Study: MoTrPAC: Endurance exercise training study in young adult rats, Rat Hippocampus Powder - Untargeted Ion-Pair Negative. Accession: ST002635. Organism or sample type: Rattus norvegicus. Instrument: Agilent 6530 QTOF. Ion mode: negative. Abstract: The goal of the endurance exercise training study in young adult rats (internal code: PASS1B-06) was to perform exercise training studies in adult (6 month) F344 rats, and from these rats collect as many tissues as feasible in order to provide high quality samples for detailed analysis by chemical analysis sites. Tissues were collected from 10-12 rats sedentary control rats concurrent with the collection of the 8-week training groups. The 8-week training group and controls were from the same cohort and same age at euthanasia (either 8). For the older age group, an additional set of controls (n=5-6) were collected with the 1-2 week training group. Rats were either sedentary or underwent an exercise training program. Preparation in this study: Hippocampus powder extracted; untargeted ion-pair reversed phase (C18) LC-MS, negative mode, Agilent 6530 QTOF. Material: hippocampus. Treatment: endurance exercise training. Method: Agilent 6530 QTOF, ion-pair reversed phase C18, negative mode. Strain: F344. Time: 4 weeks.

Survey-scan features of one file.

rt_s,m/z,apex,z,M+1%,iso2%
842,1141.063,1.4e3,-,-,-
842,401.338,1.2e3,-,-,-
842,1027.036,1.2e3,-,-,-
842,1063.050,1.1e3,-,-,-
843,1143.051,1.7e3,-,-,-
843,1077.046,1.5e3,-,-,-
843,1172.661,1.2e3,1,97,-
843,985.019,1.1e3,-,-,-
843,959.038,1.1e3,-,-,-
844,1029.037,1.4e3,-,-,-
844,1045.040,1.2e3,-,-,-
844,497.165,1.1e3,-,-,-
845,1065.043,1.7e3,-,-,-
845,1131.056,1.7e3,-,-,-
845,1093.045,1.6e3,-,-,-
845,1141.053,1.6e3,-,-,-
845,1130.649,1.4e3,-,-,-
845,1055.050,1.4e3,-,-,-
845,1107.053,1.3e3,-,-,-
845,1080.041,1.2e3,-,-,-
846,303.203,5.6e3,-,-,-
846,366.198,3.9e3,-,-,-
846,1185.057,2.3e3,-,-,-
846,515.337,1.9e3,-,-,-
846,1105.051,1.8e3,-,-,-
846,1041.035,1.6e3,-,-,-
846,1178.068,1.3e3,-,-,-
846,407.264,1.3e3,-,-,-
846,498.295,1.2e3,-,-,-
846,986.045,1.1e3,-,-,-
846,999.035,1.1e3,-,-,-
847,472.258,2.7e3,-,-,-
847,1139.050,1.9e3,-,-,-
847,1187.053,1.7e3,-,-,-
847,1123.043,1.7e3,-,-,-
847,1071.042,1.7e3,-,-,-
847,1174.674,1.5e3,-,-,-
847,1172.067,1.5e3,1,109,79
847,1025.043,1.4e3,-,-,-
847,546.260,1.3e3,-,-,-
